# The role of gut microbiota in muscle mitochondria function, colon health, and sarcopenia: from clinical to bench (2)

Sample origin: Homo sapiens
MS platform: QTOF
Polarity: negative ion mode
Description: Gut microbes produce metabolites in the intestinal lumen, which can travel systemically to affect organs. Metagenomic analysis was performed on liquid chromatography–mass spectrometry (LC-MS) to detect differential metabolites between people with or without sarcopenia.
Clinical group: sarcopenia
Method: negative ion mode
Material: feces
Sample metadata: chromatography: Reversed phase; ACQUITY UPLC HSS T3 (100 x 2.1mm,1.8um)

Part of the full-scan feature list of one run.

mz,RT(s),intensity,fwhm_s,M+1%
499.916,460,2.8e2,14,-
558.326,460,2.2e2,2,-
471.310,461,5.1e2,3,-
101.925,461,3.0e2,5,-
472.255,462,8.3e2,4,-
169.159,462,6.5e2,40,-
673.503,462,6.5e2,2,-
476.283,462,4.2e2,4,-
239.128,462,3.7e2,2,-
364.938,462,3.6e2,12,-
529.866,462,2.9e2,16,-
435.310,462,4.9e2,3,-
445.235,462,4.6e2,2,-
101.002,462,3.8e2,4,-
451.301,463,5.2e2,13,-
408.091,463,3.2e2,2,-
768.861,463,2.8e2,8,-
449.172,464,9.8e2,3,-
499.274,464,4.1e2,3,-
171.103,464,3.6e2,6,-
293.175,464,3.2e2,4,-
430.243,465,1.2e3,3,-
499.330,465,8.5e2,3,-
500.336,465,6.3e2,3,-
427.263,465,5.5e2,5,-
403.224,465,4.5e2,3,-
473.316,465,3.7e2,2,-
230.184,466,6.5e2,24,-
169.123,466,3.4e2,3,-
138.019,466,3.2e2,6,-
488.248,466,4.0e2,2,-
493.356,467,1.2e3,3,53
550.091,467,5.3e2,3,-
548.093,467,4.8e2,3,-
414.248,467,4.2e2,2,-
411.274,467,3.4e2,2,-
539.354,467,2.8e2,3,-
469.257,467,8.8e2,5,-
472.230,467,8.0e2,4,-
469.282,467,5.1e2,2,-
483.240,467,4.9e2,3,-
496.333,467,3.9e2,13,-
569.162,467,3.6e2,3,-
445.213,468,6.0e2,4,-
539.303,468,5.1e2,16,-
447.273,468,4.1e2,3,-
447.249,468,4.7e2,5,-
475.274,468,2.8e2,3,-
497.344,469,3.3e2,8,-
201.025,470,6.9e2,34,-
349.214,470,4.9e2,3,-
537.336,470,3.2e2,4,-
408.250,471,8.2e2,3,-
768.860,471,2.7e2,4,-
472.253,472,6.7e2,4,-
183.175,472,5.5e2,27,-
355.284,472,4.4e2,2,-
364.937,472,4.2e2,6,-
414.248,472,3.3e2,4,-
284.931,472,2.9e2,9,-
452.264,472,9.1e2,3,-
418.279,472,7.4e2,4,-
427.244,472,4.4e2,3,-
119.947,472,3.0e2,15,-
447.234,472,2.9e2,2,-
97.932,472,2.9e2,7,-
279.767,473,2.9e2,3,-
194.955,473,2.5e2,5,-
770.861,473,2.9e2,7,-
415.305,474,8.5e2,4,-
211.946,474,6.7e2,10,-
194.927,474,4.0e2,19,-
499.916,474,3.3e2,13,-
197.906,474,8.9e2,41,-
457.282,474,4.2e2,2,-
537.288,474,3.4e2,4,-
173.013,474,2.8e2,13,-
351.253,475,5.2e2,4,-
535.301,475,3.5e2,3,-
315.253,475,6.7e2,3,-
195.933,475,6.5e2,27,-
311.222,475,2.9e2,3,-
539.355,475,2.8e2,5,-
551.304,475,2.6e2,3,-
198.907,476,4.5e2,26,-
488.248,476,6.1e2,7,-
193.816,476,2.7e2,4,-
447.250,477,8.3e2,9,-
449.251,477,3.3e2,2,-
515.303,477,6.5e2,5,-
473.217,477,3.8e2,2,-
145.865,477,3.3e2,11,-
101.925,478,2.8e2,5,-
269.044,478,7.7e2,4,-
178.834,478,2.9e2,8,-
634.888,478,2.5e2,10,-
197.962,479,3.6e2,26,-
270.974,479,3.0e2,10,-
241.217,479,9.0e2,7,-
877.529,479,5.3e2,2,-
519.367,479,4.3e2,2,-
521.346,479,3.0e2,10,-
538.185,480,9.4e2,7,37
463.304,480,3.1e2,3,-
427.261,480,4.3e2,2,-
451.305,481,1.2e3,4,-
391.284,481,1.0e3,4,-
471.296,481,7.3e2,8,-
425.289,481,5.2e2,10,-
449.250,481,3.4e2,3,-
192.958,481,6.7e2,33,-
650.865,481,3.9e2,14,-
493.291,481,3.3e2,6,-
211.000,482,3.6e2,14,-
514.336,482,5.9e2,2,-
173.013,482,3.7e2,4,-
520.264,482,3.1e2,4,-
496.219,483,3.6e2,5,-
249.149,483,5.4e2,3,-
535.399,484,1.3e3,3,-
490.264,484,7.3e2,3,-
511.355,484,5.3e2,3,-
101.002,484,3.8e2,26,-
768.862,484,2.9e2,4,-
317.131,485,4.1e2,2,-
535.309,485,5.8e2,7,-
194.928,485,3.5e2,5,-
537.325,486,3.9e2,13,-
634.887,486,3.7e2,4,-
477.321,486,3.1e2,10,-
407.327,487,4.3e2,4,-
499.306,487,3.4e2,9,-
325.200,487,3.2e2,2,-
539.356,487,2.6e2,3,-
417.268,488,3.8e2,5,-
351.229,488,6.1e2,3,-
387.123,488,3.8e2,2,-
496.220,489,5.3e2,3,-
520.264,489,4.8e2,2,-
176.837,489,3.5e2,5,-
259.816,489,2.9e2,9,-
378.249,489,7.6e2,3,-
768.861,489,3.0e2,13,-
210.999,489,2.7e2,4,-
536.228,490,4.1e2,3,-
178.834,490,3.8e2,4,-
470.237,490,2.9e2,5,-
481.351,491,4.7e2,2,-
199.170,491,3.5e2,11,-
141.017,492,1.0e3,28,-
199.902,492,3.9e2,25,-
198.907,493,4.0e2,4,-
241.181,493,7.0e2,28,-
210.949,493,6.4e2,5,-
204.971,493,3.3e2,4,-
119.947,494,3.4e2,3,-
201.905,494,3.2e2,3,-
487.286,494,4.6e2,2,-
284.930,494,3.7e2,5,-
285.207,495,4.6e2,2,-
160.935,495,3.0e2,6,-
463.245,495,8.8e2,3,-
473.287,495,8.0e2,3,-
555.220,496,3.8e2,3,-
243.790,496,3.6e2,11,-
531.201,496,4.9e2,4,-
511.232,496,4.7e2,4,-
552.125,497,1.1e3,4,29
516.148,497,6.3e2,4,-
884.517,497,4.5e2,3,-
556.119,497,3.9e2,3,-
505.277,497,3.6e2,3,-
634.889,497,3.4e2,9,-
216.880,497,1.1e3,4,-
573.194,497,1.0e3,4,-
172.884,497,4.8e2,36,-
493.295,497,4.7e2,29,-
143.868,497,4.5e2,7,-
539.244,497,4.1e2,3,-
493.314,497,3.4e2,4,-
523.362,498,5.4e2,31,-
821.531,498,4.9e2,2,-
477.320,498,4.6e2,11,-
216.853,498,4.5e2,3,-
145.865,498,4.4e2,3,-
101.925,498,3.1e2,8,-
539.356,498,3.0e2,7,-
554.122,498,9.6e2,5,-
449.325,498,4.3e2,2,-
575.190,498,3.5e2,2,-
518.145,498,3.4e2,3,-
422.266,499,1.3e3,3,42
515.303,499,7.5e2,5,-
170.887,499,7.0e2,4,-
850.609,499,7.0e2,2,74
537.323,499,3.8e2,18,-
895.659,501,9.7e2,3,-
896.664,501,9.4e2,3,49
535.307,501,5.1e2,3,-
597.177,501,3.2e2,2,-
